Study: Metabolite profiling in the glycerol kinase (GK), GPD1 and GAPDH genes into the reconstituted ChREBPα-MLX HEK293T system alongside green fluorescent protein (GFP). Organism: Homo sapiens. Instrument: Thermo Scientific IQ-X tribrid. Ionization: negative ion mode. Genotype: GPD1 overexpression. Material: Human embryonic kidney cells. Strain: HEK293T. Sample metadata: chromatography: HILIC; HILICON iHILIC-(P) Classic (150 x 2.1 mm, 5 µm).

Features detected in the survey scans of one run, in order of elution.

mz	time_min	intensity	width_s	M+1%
233.103	2.20	8.0e4	15	10
139.051	2.20	7.4e4	6	-
161.045	2.20	7.1e4	26	-
187.109	2.20	6.9e4	6	-
121.076	2.20	6.2e4	11	-
75.009	2.20	6.1e4	20	-
328.151	2.20	4.0e4	6	-
284.161	2.20	3.8e4	6	-
314.172	2.20	3.3e4	8	-
324.193	2.20	3.3e4	14	-
190.029	2.20	3.3e4	5	-
159.030	2.20	3.2e4	8	-
155.035	2.20	2.8e4	11	-
225.077	2.20	2.8e4	5	-
303.145	2.20	2.7e4	15	-
138.056	2.20	2.6e4	5	-
245.114	2.20	2.4e4	6	-
213.124	2.20	2.4e4	5	-
285.171	2.20	2.2e4	6	-
249.098	2.20	2.0e4	15	-
189.040	2.20	1.9e4	9	-
152.535	2.20	1.9e4	6	-
219.124	2.20	1.8e4	12	-
154.062	2.20	1.6e4	14	-
143.071	2.22	2.1e5	8	7
201.088	2.22	1.5e5	6	-
468.199	2.22	7.6e4	5	-
207.087	2.22	6.1e4	6	-
157.062	2.22	5.4e4	31	-
458.342	2.22	4.1e4	5	-
168.067	2.22	1.9e4	6	-
258.145	2.22	1.9e4	8	-
172.098	2.22	1.8e4	9	-
306.076	2.22	1.8e4	9	-
165.019	2.28	3.9e4	45	-
88.988	2.28	3.4e4	19	-
147.030	2.28	3.1e4	23	-
114.902	2.28	3.0e4	63	-
166.054	2.30	1.7e5	62	6
227.092	2.30	6.4e4	11	14
194.906	2.30	3.5e4	16	-
434.214	2.30	3.0e4	9	23
170.997	2.30	2.1e4	36	-
140.046	2.30	1.8e4	81	-
172.958	2.30	1.7e4	30	-
288.085	2.30	1.6e4	45	-
90.010	2.30	1.5e4	46	-
140.996	2.33	6.1e4	60	-
193.050	2.33	1.3e4	17	-
79.957	2.35	1.9e4	23	-
96.009	2.38	4.7e4	45	-
133.087	2.41	1.8e4	11	-
330.086	2.41	1.5e4	11	-
110.979	2.43	1.4e4	13	-
103.043	2.46	1.9e4	16	-
82.954	2.49	2.8e4	9	-
339.088	2.49	1.6e4	20	-
72.993	2.51	1.3e5	16	-
135.050	2.51	1.9e4	24	-
100.004	2.54	1.2e5	17	3
87.010	2.54	9.8e4	19	-
191.082	2.54	9.2e4	16	12
185.045	2.54	4.3e4	8	-
163.018	2.56	1.3e5	17	-
136.007	2.56	5.1e4	16	-
236.056	2.56	3.1e4	19	-
87.011	2.59	7.3e4	13	-
164.002	2.59	1.7e4	20	-
87.013	2.59	1.7e4	13	-
411.144	2.59	1.5e4	23	-
241.083	2.62	7.2e4	14	15
179.035	2.62	3.0e4	36	-
277.059	2.62	2.6e4	13	-
187.109	2.62	2.2e4	27	-
231.077	2.62	2.1e4	19	-
257.078	2.62	1.7e4	14	-
125.036	2.64	6.4e4	16	-
167.979	2.64	3.7e4	14	-
217.119	2.67	2.6e4	17	-
357.061	2.72	1.3e5	8	21
178.027	2.72	1.2e5	8	22
163.097	2.72	2.2e4	12	-
229.144	2.72	1.4e4	20	-
122.976	2.75	2.9e4	23	-
207.087	2.75	2.1e4	17	-
134.054	2.75	2.0e4	23	-
360.147	2.75	1.4e4	11	-
144.030	2.77	2.0e5	22	6
201.088	2.77	7.5e4	16	9
171.077	2.77	5.3e4	20	-
120.996	2.77	3.1e4	20	-
218.093	2.77	3.0e4	14	-
149.986	2.77	2.8e4	15	-
116.017	2.77	2.7e4	17	-
272.125	2.77	2.6e4	16	-
191.092	2.77	2.3e4	19	-
219.044	2.77	1.4e4	15	-
215.067	2.80	1.5e5	21	9
148.007	2.80	9.9e4	14	-
186.077	2.80	4.7e4	22	11
147.066	2.80	4.0e4	17	-
218.090	2.80	3.8e4	15	-
254.080	2.80	3.4e4	12	-
406.129	2.80	2.1e4	12	-
120.012	2.80	2.0e4	15	-
202.072	2.80	1.9e4	22	-
172.098	2.80	1.6e4	17	-
363.141	2.80	1.6e4	11	-
180.033	2.80	1.5e4	20	-
437.214	2.82	1.8e5	12	22
345.126	2.82	6.5e4	8	18
475.169	2.82	1.8e4	12	-
344.130	2.82	1.7e4	6	-
187.018	2.82	1.7e4	14	-
459.196	2.82	1.6e4	12	-
166.024	2.82	1.6e4	17	-
224.067	2.82	1.5e4	22	-
150.056	2.85	2.0e5	9	7
146.082	2.85	8.7e4	12	8
166.051	2.85	5.2e4	11	13
395.163	2.85	5.1e4	9	21
240.085	2.85	3.7e4	15	12
219.102	2.85	3.1e4	15	-
468.198	2.85	2.8e4	21	29
152.071	2.85	2.2e4	11	-
318.028	2.85	2.0e4	15	-
130.055	2.85	2.0e4	14	-
244.100	2.85	1.8e4	17	-
394.166	2.85	1.6e4	8	-
138.056	2.85	1.5e4	12	-
180.041	2.85	1.4e4	12	-
218.108	2.87	9.3e4	15	-
445.199	2.87	5.7e4	12	17
253.091	2.87	3.3e4	23	-
122.061	2.87	1.4e4	11	-
444.203	2.87	1.4e4	14	-
132.012	2.90	1.3e5	22	-
91.030	2.90	9.2e4	6	-
322.077	2.90	8.5e4	15	11
196.028	2.90	6.9e4	12	-
95.980	2.90	5.7e4	45	14
256.059	2.90	4.8e4	52	-
409.128	2.90	4.5e4	14	17
266.084	2.90	3.7e4	9	-
250.014	2.90	3.6e4	11	-
88.042	2.90	2.8e4	9	-
346.015	2.90	2.7e4	9	-
319.055	2.90	2.7e4	21	-
218.119	2.90	2.4e4	15	-
303.081	2.90	2.3e4	21	-
130.053	2.90	2.2e4	15	-
409.182	2.90	1.8e4	8	-
155.035	2.90	1.7e4	12	-
156.971	2.90	1.7e4	40	-
130.058	2.90	1.4e4	14	-
273.076	2.90	1.4e4	15	-
103.040	2.92	1.7e5	8	4
146.966	2.92	5.2e4	11	-
96.977	2.92	2.9e4	40	-
165.041	2.92	2.8e4	9	-
314.930	2.92	2.4e4	9	-
162.940	2.92	2.1e4	12	-
321.080	2.92	2.0e4	18	-
231.068	2.95	1.5e4	43	-
290.062	3.08	1.5e4	9	-
227.067	3.13	8.8e4	11	11
263.044	3.13	1.4e4	11	-
111.020	3.15	1.3e5	9	4
281.089	3.20	1.9e4	12	-
187.054	3.25	1.9e4	22	-
179.035	3.25	1.4e4	7	-
89.019	3.27	8.6e4	16	-
257.077	3.27	2.1e4	10	-
316.120	3.30	1.3e5	40	-
71.014	3.30	6.1e4	15	-
192.998	3.30	1.5e4	42	-
91.031	3.35	1.7e4	13	-
101.061	3.37	7.2e4	18	-
315.124	3.40	4.5e4	34	-
187.028	3.42	2.0e4	22	-
187.034	3.47	4.7e4	12	-
434.214	3.47	4.1e4	31	24
475.169	3.47	3.4e4	26	-
187.032	3.50	4.5e4	28	-
249.063	3.52	3.0e4	13	-
459.195	3.52	2.8e4	26	-
447.138	3.52	2.4e4	16	-
279.068	3.52	1.7e4	53	-
431.164	3.52	1.4e4	25	-
437.213	3.54	1.2e5	25	19
317.124	3.54	2.0e4	37	-
222.015	3.62	4.3e4	25	-
294.035	3.62	2.7e4	10	-
422.112	3.62	2.1e4	23	-
71.014	3.64	1.3e5	23	-
89.033	3.64	7.2e4	32	-
89.017	3.64	6.0e4	28	-
89.014	3.64	5.3e4	7	-
89.035	3.64	3.0e4	22	-
287.093	3.64	2.8e4	16	-
89.045	3.64	1.8e4	16	-
300.112	3.64	1.7e4	31	-
89.049	3.64	1.5e4	9	-
169.062	3.67	3.1e4	17	-
89.033	3.71	4.9e4	25	-
255.088	3.71	1.8e4	16	-
89.002	3.74	1.5e4	19	-
147.049	3.74	1.4e4	22	-
187.046	3.76	1.1e5	17	-
212.007	3.76	1.0e5	6	18
189.046	3.76	8.9e4	47	-
115.021	3.76	7.1e4	53	-
288.089	3.76	6.5e4	59	-
250.995	3.76	4.1e4	6	-
298.989	3.76	3.1e4	40	-
270.975	3.76	2.4e4	19	-
217.012	3.76	1.9e4	29	-
223.008	3.79	3.2e4	20	-
222.011	3.79	2.3e4	26	-
114.024	3.79	2.3e4	50	-
925.742	3.79	1.6e4	47	-
71.014	3.81	1.5e5	10	6
187.049	3.81	1.1e5	25	-
89.247	3.81	4.2e4	28	-
88.802	3.81	3.4e4	28	-
188.920	3.81	1.5e4	26	-
186.923	3.84	2.9e4	31	-
201.038	3.84	1.8e4	22	-
259.119	3.86	2.7e4	9	-
217.052	3.88	1.5e5	4	-
74.025	3.88	1.3e5	6	-
452.170	3.88	1.0e5	6	-
258.079	3.88	9.3e4	4	-
172.061	3.88	8.3e4	6	-
196.072	3.88	8.1e4	6	-
189.077	3.88	6.8e4	4	-
199.072	3.88	6.2e4	4	-
344.146	3.88	5.1e4	7	-
215.129	3.88	4.5e4	7	-
144.066	3.88	3.8e4	7	-
144.030	3.88	3.2e4	6	-
130.051	3.88	3.1e4	18	-
164.035	3.88	2.7e4	4	-
316.085	3.88	2.7e4	4	-
163.061	3.88	2.5e4	7	-
149.045	3.88	2.1e4	6	-
189.057	3.91	1.0e5	12	-
162.023	3.91	7.0e4	6	-
139.051	3.91	5.0e4	4	-
205.029	3.91	4.2e4	4	-
288.120	3.91	4.0e4	9	-
171.041	3.91	4.0e4	4	-
184.072	3.91	3.3e4	6	-
157.062	3.91	3.2e4	7	-
188.061	3.91	2.9e4	9	-
117.056	3.91	2.4e4	10	-
327.167	3.91	1.9e4	12	-
159.030	3.91	1.8e4	6	-
134.047	3.93	8.8e4	14	5
87.045	3.93	7.0e4	10	-
293.099	3.93	6.4e4	6	-
331.055	3.93	3.9e4	5	-
315.080	3.93	3.2e4	5	-
184.001	3.93	2.7e4	6	-
219.068	3.93	2.4e4	5	-
398.204	3.93	2.2e4	9	-
168.028	3.93	1.8e4	5	-
147.043	3.93	1.6e4	5	-
161.009	3.93	1.4e4	5	-
235.039	3.96	1.0e5	8	-
131.010	3.96	3.8e4	6	-
255.233	3.96	3.5e4	98	-
187.072	3.96	3.0e4	7	-
155.010	3.98	1.7e5	8	7
111.020	3.98	1.3e5	9	5
420.198	3.98	5.8e4	11	20
206.082	3.98	5.2e4	11	12
282.134	3.98	3.3e4	9	-
318.130	3.98	2.7e4	9	-
257.066	3.98	2.4e4	9	-
117.037	3.98	2.1e4	17	-
151.007	3.98	1.6e4	9	-
159.066	3.98	1.5e4	17	-
96.977	3.98	1.4e4	14	-
229.083	4.01	1.2e5	9	10
266.103	4.01	4.5e4	9	22
132.996	4.01	2.0e4	11	-
251.059	4.01	2.0e4	9	-
215.103	4.01	1.5e4	27	-
185.056	4.01	1.4e4	9	-
175.061	4.03	1.3e5	15	7
116.017	4.03	3.4e4	11	-
145.014	4.03	1.8e4	8	-
194.906	4.03	1.7e4	9	-
343.096	4.03	1.7e4	8	-
160.007	4.03	1.5e4	12	-
239.140	4.03	1.5e4	27	-
248.150	4.03	1.4e4	8	-
292.140	4.06	1.6e5	8	12
172.098	4.06	6.4e4	9	-
185.082	4.06	5.7e4	8	-
270.812	4.06	3.4e4	81	-
309.112	4.06	2.5e4	9	-
194.013	4.06	1.4e4	8	-
295.807	4.06	1.3e4	24	-
124.995	4.09	1.8e4	6	-
275.047	4.11	5.3e4	8	-
259.073	4.11	3.3e4	8	-
170.997	4.11	2.4e4	27	-
174.077	4.11	2.2e4	8	-
172.991	4.11	2.1e4	8	-
124.996	4.11	1.5e4	6	-
244.063	4.14	3.8e4	9	-
243.062	4.14	2.2e4	11	-
497.172	4.16	1.1e5	24	18
481.160	4.16	5.4e4	9	20
237.102	4.16	4.5e4	12	-
237.073	4.16	1.9e4	16	-
372.105	4.19	2.1e4	9	-
513.145	4.21	1.9e5	22	16
84.045	4.21	9.2e4	4	-
165.991	4.21	8.8e4	36	-
150.017	4.21	7.5e4	31	-
71.014	4.21	7.0e4	7	-
388.116	4.21	6.1e4	13	19
95.980	4.21	5.5e4	74	-
121.029	4.21	4.8e4	107	-
122.976	4.21	3.8e4	18	-
85.029	4.21	3.8e4	7	-
251.078	4.21	3.5e4	10	-
84.009	4.21	2.7e4	10	-
245.078	4.21	2.6e4	9	-
79.957	4.21	2.5e4	15	-
93.035	4.21	2.4e4	13	-
283.264	4.21	2.2e4	89	-
110.025	4.21	2.1e4	9	-
164.058	4.21	1.8e4	10	-
103.999	4.21	1.8e4	7	-
77.970	4.21	1.7e4	7	-
99.009	4.21	1.7e4	6	-
123.045	4.21	1.7e4	49	-
143.108	4.21	1.6e4	32	-
115.004	4.21	1.5e4	16	-
212.075	4.21	1.4e4	84	-
225.966	4.21	1.3e4	9	-
295.034	4.24	2.3e5	9	11
186.045	4.24	1.7e5	6	-
102.020	4.24	1.7e5	12	-
279.060	4.24	1.6e5	7	15
227.960	4.24	1.5e5	12	-
221.012	4.24	1.4e5	6	-
265.148	4.24	1.3e5	15	19
404.090	4.24	1.1e5	13	22
88.040	4.24	8.1e4	7	-
152.002	4.24	7.9e4	9	-
85.004	4.24	6.5e4	6	-
128.419	4.24	6.0e4	6	-
127.652	4.24	5.6e4	6	-
339.123	4.24	5.3e4	12	-
448.179	4.24	5.3e4	22	19
328.045	4.24	5.1e4	7	-
80.965	4.24	4.8e4	7	-
355.127	4.24	4.2e4	7	-
564.223	4.24	3.4e4	13	-
103.015	4.24	3.3e4	6	-
96.977	4.24	3.3e4	54	-
330.130	4.24	3.3e4	23	-
147.066	4.24	2.9e4	15	-
134.895	4.24	2.8e4	16	-
483.176	4.24	2.8e4	7	-
116.928	4.24	2.8e4	12	-
137.940	4.24	2.7e4	15	-
374.120	4.24	2.6e4	7	-
149.994	4.24	2.6e4	24	-
101.061	4.24	2.5e4	6	-
317.045	4.24	2.2e4	6	-
219.077	4.24	1.8e4	10	-
579.164	4.24	1.6e4	10	-
157.123	4.24	1.5e4	80	-
571.088	4.24	1.5e4	9	-
78.967	4.24	1.5e4	7	-
228.960	4.24	1.5e4	10	-
156.066	4.24	1.5e4	15	-
209.950	4.24	1.5e4	10	-
88.803	4.24	1.5e4	9	-
171.139	4.24	1.4e4	43	-
72.993	4.24	1.3e4	12	-
226.083	4.26	1.7e5	7	12
464.182	4.26	9.7e4	9	22
247.093	4.26	4.8e4	9	-
224.093	4.26	4.8e4	9	-
485.192	4.26	2.7e4	9	-
176.002	4.28	1.6e5	9	-
253.050	4.28	8.6e4	7	-
530.238	4.28	3.2e4	18	-
487.649	4.28	1.5e4	21	-
119.035	4.31	6.5e4	9	-
296.100	4.31	2.0e4	12	-
112.986	4.33	2.1e5	42	-
560.212	4.33	6.1e4	9	19
